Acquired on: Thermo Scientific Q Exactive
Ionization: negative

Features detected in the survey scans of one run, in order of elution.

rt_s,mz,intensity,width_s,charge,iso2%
63,239.059,1.3e5,17,-,-
63,277.066,8.8e4,3,-,-
63,196.842,8.4e4,50,-,-
65,183.037,3.2e5,5,-,-
65,304.085,1.9e5,4,-,-
65,279.960,1.0e5,6,-,-
66,103.015,3.8e5,5,-,-
66,85.004,3.4e5,3,-,-
66,339.927,1.3e5,6,-,-
66,303.997,1.0e5,7,-,-
66,357.937,7.9e4,5,1,-
67,356.171,1.8e5,53,1,-
69,171.139,2.7e5,20,1,-
69,115.076,2.4e5,17,1,-
69,129.092,1.6e5,19,-,-
69,185.154,8.2e4,18,-,-
69,72.009,8.0e4,11,-,-
74,118.918,1.3e5,42,-,-
75,300.968,1.1e5,49,-,-
75,329.152,8.0e4,44,1,33
77,156.990,1.4e5,60,-,-
79,95.952,4.9e5,55,-,-
82,112.955,2.5e5,52,-,-
85,208.934,2.9e5,46,-,-
87,210.931,1.1e5,46,-,-
96,336.898,8.3e4,47,-,-
104,194.905,1.2e5,47,-,-
105,250.981,9.0e4,46,-,-
105,154.947,8.0e4,46,-,-
108,172.957,1.6e5,47,-,-
108,122.975,1.2e5,51,-,-
111,196.994,1.3e5,39,-,-
117,666.058,8.4e4,11,1,13
117,273.127,3.5e5,7,2,-
117,509.329,2.7e5,14,1,-
117,500.101,1.1e5,8,1,-
117,307.129,7.5e4,9,-,-
117,98.949,2.9e5,9,-,-
117,239.067,9.5e4,13,-,-
117,100.946,8.6e4,10,-,-
118,259.111,2.0e5,6,2,-
118,302.137,1.0e5,7,2,-
118,308.001,9.8e4,57,-,-
119,295.129,2.4e5,7,2,-
119,308.137,3.4e5,8,2,-
119,215.997,9.3e4,9,-,-
120,287.114,1.1e5,9,-,-
120,309.174,2.5e5,9,1,-
120,491.319,1.8e5,10,1,-
120,300.122,7.7e4,6,2,-
120,479.319,6.7e5,10,1,-
120,484.304,3.1e5,8,1,-
120,288.122,2.8e5,8,2,-
120,505.335,2.4e5,11,1,-
120,534.301,2.0e5,9,1,-
120,477.304,1.9e5,11,1,-
120,456.274,1.6e5,8,-,-
120,527.303,1.2e5,11,-,-
120,305.049,1.1e5,13,1,-
120,493.335,1.1e5,13,-,-
120,279.163,1.1e5,9,-,-
120,506.270,9.9e4,9,1,-
120,463.288,9.1e4,8,-,-
120,435.957,7.8e4,12,-,-
120,200.986,7.6e4,9,-,-
121,289.129,3.4e5,7,2,-
121,295.111,2.5e5,9,2,-
121,239.997,1.9e5,13,-,-
121,105.920,1.7e5,7,-,-
121,307.111,1.1e5,11,-,-
121,103.921,8.4e4,6,-,-
121,337.205,8.2e4,9,-,-
121,294.122,7.7e4,15,2,-
121,294.104,7.6e4,8,2,-
121,315.127,2.1e5,7,2,-
121,251.148,8.5e4,9,-,-
121,262.976,7.6e4,8,-,-
121,332.173,7.4e4,8,-,-
122,281.626,1.1e5,7,-,-
122,218.986,8.4e4,8,-,-
122,302.119,8.2e4,11,-,-
122,481.298,6.9e5,9,1,-
122,281.059,4.8e5,6,2,-
122,212.979,1.2e5,7,-,-
122,417.210,1.1e5,7,1,-
123,250.144,4.8e5,10,-,-
123,172.991,1.2e5,11,-,-
123,216.994,9.6e4,6,-,-
123,182.009,9.4e4,8,-,-
123,168.989,1.1e5,8,-,-
123,301.129,2.2e5,11,-,-
123,303.127,2.0e5,9,-,-
123,353.200,1.2e5,9,-,-
123,495.314,9.8e4,11,-,-
124,316.134,2.8e5,10,2,-
124,309.127,2.3e5,10,2,-
124,162.982,1.1e5,5,-,-
124,535.283,6.0e5,4,1,-
124,547.282,4.2e5,4,1,9
124,267.109,1.3e5,6,-,-
125,315.136,5.3e5,6,-,-
125,327.190,1.1e5,7,-,-
125,246.075,9.3e4,6,-,-
125,323.168,8.6e4,7,-,-
125,532.265,8.0e4,3,-,-
125,434.308,7.9e4,6,-,-
125,328.064,1.4e5,11,1,-
125,249.149,1.0e5,8,-,-
125,421.226,6.6e5,12,1,4
125,296.119,5.1e5,8,2,-
125,283.110,3.5e5,6,1,-
125,308.119,3.3e5,8,2,-
125,310.135,1.2e5,9,-,-
126,653.300,5.8e5,5,1,8
126,297.127,4.2e5,10,2,-
126,483.168,4.1e5,8,1,-
126,299.629,1.5e5,6,-,-
126,359.165,1.1e5,6,1,-
126,307.158,9.8e4,6,-,-
126,537.324,9.1e4,7,-,-
126,497.293,1.4e5,7,-,-
126,304.135,1.3e5,7,2,-
126,316.116,1.1e5,10,-,-
126,339.044,1.1e5,11,-,-
127,323.124,1.3e5,5,-,-
127,280.618,7.9e4,2,-,-
127,815.485,3.6e5,6,1,-
127,324.132,1.8e5,9,2,-
127,263.582,8.6e4,4,-,-
127,813.470,1.1e5,6,1,-
128,285.614,6.0e5,6,2,-
128,287.619,1.2e5,4,-,-
128,761.215,8.7e4,4,-,-
128,791.485,1.4e5,6,1,-
128,247.082,1.1e5,5,-,-
128,264.066,1.0e5,8,-,-
128,317.212,9.8e4,6,-,-
129,297.243,1.6e5,7,1,-
129,294.627,1.0e5,6,-,-
129,280.612,6.3e5,6,2,-
129,223.134,2.3e5,8,1,-
129,560.235,8.5e4,7,-,-
129,374.184,1.9e5,5,-,-
129,293.612,1.4e5,11,-,-
130,447.133,1.3e5,5,-,-
130,434.237,8.2e4,5,-,-
130,432.163,7.6e4,4,-,-
130,432.221,3.9e5,5,1,-
130,298.072,2.5e5,9,1,-
130,290.083,1.4e5,5,2,-
130,373.180,6.6e5,6,-,-
130,303.109,2.6e5,7,2,-
130,269.212,1.5e5,6,-,-
130,268.997,1.0e5,9,-,-
131,243.992,2.6e5,14,-,-
131,239.013,1.9e5,9,-,-
131,314.975,1.7e5,15,-,-
131,255.087,1.7e5,6,-,-
131,281.619,1.1e5,4,2,-
131,551.267,1.0e5,7,1,-
131,495.278,8.8e4,9,-,-
131,277.598,7.8e4,5,-,-
132,249.077,1.9e5,5,2,-
132,209.118,1.8e5,6,-,-
132,282.020,1.3e5,6,-,-
132,497.167,4.1e5,5,1,9
132,387.160,1.9e5,5,1,-
132,352.158,8.2e4,11,-,-
133,179.038,3.7e5,22,-,-
133,307.627,2.1e5,7,2,-
133,300.619,1.5e5,16,-,-
133,451.273,1.1e5,5,-,-
133,371.280,8.8e4,11,-,-
133,207.102,8.4e4,6,-,-
133,239.129,2.8e5,8,1,-
133,206.013,1.6e5,6,-,-
133,304.117,1.2e5,7,2,-
133,513.288,1.1e5,13,-,-
133,323.129,1.6e5,9,-,-
134,241.072,2.8e5,5,-,-
134,343.249,1.7e5,5,1,-
135,269.131,2.2e5,6,1,-
135,341.269,1.7e5,5,1,-
135,299.259,3.3e5,6,1,-
135,430.242,1.1e5,5,1,-
135,590.388,1.0e5,6,1,-
135,475.180,7.5e4,7,-,-
135,450.301,1.1e5,5,-,-
135,221.083,1.1e5,6,-,-
136,313.238,2.2e5,5,1,-
136,406.242,1.2e5,5,1,-
136,399.157,7.5e4,6,-,-
136,308.635,2.2e5,7,2,-
136,301.627,1.4e5,8,2,-
137,386.273,2.5e5,5,1,-
137,389.175,1.6e5,6,-,-
137,440.316,1.1e5,5,-,-
137,473.164,1.1e5,7,-,-
137,404.226,8.1e4,5,1,-
137,137.024,4.2e5,6,1,-
